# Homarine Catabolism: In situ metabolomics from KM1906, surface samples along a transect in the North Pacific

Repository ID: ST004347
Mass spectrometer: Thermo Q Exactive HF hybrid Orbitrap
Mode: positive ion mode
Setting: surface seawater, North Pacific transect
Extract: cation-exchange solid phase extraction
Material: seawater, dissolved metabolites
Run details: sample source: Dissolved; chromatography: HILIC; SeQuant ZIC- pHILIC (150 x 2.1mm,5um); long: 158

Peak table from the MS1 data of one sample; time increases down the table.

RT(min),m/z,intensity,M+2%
7.66,194.068,2.0e4,-
7.66,96.033,1.6e4,-
7.66,330.264,1.5e4,-
7.68,259.997,6.2e4,-
7.68,155.054,5.3e4,-
7.68,100.051,3.8e4,-
7.68,142.061,2.2e4,-
7.68,165.139,2.2e4,-
7.68,227.328,1.8e4,-
7.68,438.380,1.6e4,-
7.69,430.025,2.3e4,-
7.69,197.067,2.0e4,-
7.69,262.144,1.9e4,-
7.72,158.081,2.7e4,-
7.72,130.050,2.5e4,-
7.72,80.949,1.8e4,-
7.72,97.065,1.7e4,-
7.72,170.154,1.6e4,-
7.74,98.024,3.9e4,-
7.74,129.103,1.9e4,-
7.74,356.990,1.7e4,-
7.74,286.213,1.7e4,-
7.76,191.054,3.5e4,-
7.76,240.952,2.7e4,-
7.76,234.134,1.9e4,-
7.76,198.113,1.6e4,-
7.77,199.127,2.4e4,-
7.77,313.176,1.9e4,-
7.77,182.118,1.7e4,-
7.79,116.035,4.5e4,-
7.79,340.349,2.4e4,-
7.79,164.092,2.1e4,-
7.82,169.123,2.0e4,-
7.83,73.077,5.6e4,-
7.83,142.080,4.3e4,-
7.83,141.034,3.1e4,-
7.88,138.137,5.3e4,-
7.88,445.166,2.6e4,-
7.88,92.132,2.1e4,-
7.88,319.055,2.1e4,-
7.88,115.087,1.8e4,-
7.90,93.138,5.3e4,-
7.90,295.059,1.9e4,-
7.90,251.985,1.8e4,-
7.90,251.103,1.5e4,-
7.91,137.046,3.7e4,-
7.91,191.139,3.2e4,-
7.91,107.086,2.2e4,-
7.91,98.091,2.1e4,-
7.91,467.120,1.9e4,-
7.91,137.130,1.8e4,-
7.91,239.129,1.6e4,-
7.93,265.178,7.0e4,-
7.93,291.070,2.3e4,-
7.93,202.108,1.7e4,-
7.94,111.045,6.9e4,-
7.94,160.181,1.9e4,-
7.94,126.128,1.9e4,-
7.94,210.930,1.7e4,-
7.94,362.024,1.6e4,-
7.96,252.026,1.9e4,-
7.96,160.097,1.7e4,-
7.96,105.034,1.6e4,-
7.97,101.060,2.0e4,-
7.97,85.052,1.6e4,-
7.99,115.047,3.3e4,-
7.99,188.948,1.7e4,-
7.99,124.040,1.6e4,-
7.99,160.023,1.6e4,-
8.00,186.113,1.6e4,-
8.02,124.100,6.8e4,-
8.02,135.056,6.1e4,-
8.02,343.154,1.5e4,-
8.02,171.186,1.5e4,-
8.04,112.040,6.0e4,-
8.04,109.040,3.5e4,-
8.04,141.038,2.6e4,-
8.04,279.903,1.9e4,-
8.04,155.107,1.5e4,-
8.05,216.066,4.3e4,-
8.07,252.080,2.5e4,-
8.07,205.098,1.9e4,-
8.07,227.331,1.6e4,-
8.07,520.356,1.5e4,-
8.08,141.066,4.1e4,-
8.08,159.077,2.4e4,-
8.08,114.055,2.2e4,-
8.08,284.295,1.6e4,-
8.08,249.185,1.6e4,-
8.08,89.060,1.5e4,-
8.08,243.207,1.5e4,-
8.10,162.907,2.0e4,-
8.11,216.098,2.9e4,-
8.11,91.051,2.2e4,-
8.11,131.045,2.1e4,-
8.11,708.513,2.0e4,-
8.11,213.094,1.8e4,-
8.13,128.071,2.7e4,-
8.13,134.064,1.5e4,-
8.15,234.134,1.7e4,-
8.15,96.033,1.7e4,-
8.15,251.103,1.6e4,-
8.16,250.051,5.5e4,-
8.16,356.280,1.7e4,-
8.18,95.019,1.6e4,-
8.19,235.081,5.5e4,-
8.19,97.065,2.0e4,-
8.19,106.972,2.0e4,-
8.19,340.042,1.6e4,-
8.21,240.919,3.6e4,-
8.21,155.118,2.1e4,-
8.21,161.093,2.0e4,-
8.21,422.870,1.9e4,-
8.21,142.087,1.5e4,-
8.22,274.911,1.9e4,-
8.24,86.036,2.1e4,-
8.24,244.093,1.9e4,-
8.24,680.481,1.6e4,-
8.24,137.082,1.5e4,-
8.24,170.129,1.5e4,-
8.25,430.025,1.7e4,-
8.27,402.885,1.5e4,-
8.29,148.112,2.1e4,-
8.29,120.081,1.9e4,-
8.29,125.083,1.7e4,-
8.30,96.056,6.2e4,-
8.30,120.056,5.8e4,-
8.30,69.046,5.4e4,-
8.30,123.056,3.7e4,-
8.30,113.046,2.8e4,-
8.30,107.061,2.7e4,-
8.30,536.166,2.2e4,-
8.30,158.097,1.8e4,-
8.30,176.039,1.7e4,-
8.30,222.950,1.7e4,-
8.30,126.092,1.6e4,-
8.32,185.092,4.1e4,-
8.32,378.863,2.3e4,-
8.33,193.010,6.1e4,-
8.33,234.918,6.0e4,-
8.33,142.080,4.1e4,-
8.33,194.998,1.7e4,-
8.33,126.128,1.6e4,-
8.33,117.111,1.6e4,-
8.35,111.056,6.2e4,-
8.35,222.113,5.1e4,-
8.35,140.144,2.4e4,-
8.35,174.113,2.2e4,-
8.35,117.066,2.2e4,-
8.35,144.081,2.0e4,-
8.35,84.081,1.9e4,-
8.35,110.061,1.7e4,-
8.36,84.056,3.1e4,-
8.36,109.077,2.9e4,-
8.36,251.223,2.6e4,-
8.36,175.108,2.3e4,-
8.36,108.081,2.2e4,-
8.36,261.144,2.1e4,-
8.36,331.084,1.9e4,-
8.36,87.064,1.7e4,-
8.38,218.063,4.2e4,-
8.38,202.922,3.1e4,-
8.38,343.155,2.1e4,-
8.38,153.091,1.9e4,-
8.39,154.051,5.2e4,-
8.39,113.071,2.4e4,-
8.39,165.139,1.5e4,-
8.39,153.077,1.5e4,-
8.41,71.069,1.8e4,-
8.41,230.175,1.6e4,-
8.42,107.050,5.8e4,-
8.42,168.066,4.4e4,-
8.42,178.040,4.0e4,-
8.42,150.027,3.3e4,-
8.42,228.144,2.3e4,-
8.42,167.107,2.1e4,-
8.42,98.061,1.9e4,-
8.42,97.065,1.8e4,-
8.42,338.871,1.5e4,-
8.44,138.028,4.9e4,-
8.44,174.039,3.9e4,-
8.44,199.018,3.8e4,-
8.44,258.118,3.3e4,-
8.44,127.076,1.8e4,-
8.44,128.107,1.7e4,-
8.44,124.040,1.6e4,-
8.44,212.165,1.6e4,-
8.44,188.032,1.6e4,-
8.46,285.145,5.4e4,-
8.46,156.052,5.2e4,-
8.46,113.033,2.8e4,-
8.46,149.971,2.3e4,-
8.46,156.038,2.1e4,-
8.46,288.014,1.6e4,-
8.47,335.986,4.0e4,-
8.47,318.939,1.9e4,-
8.47,452.882,1.6e4,-
8.49,276.129,2.6e4,-
8.49,147.973,2.5e4,-
8.49,169.123,2.1e4,-
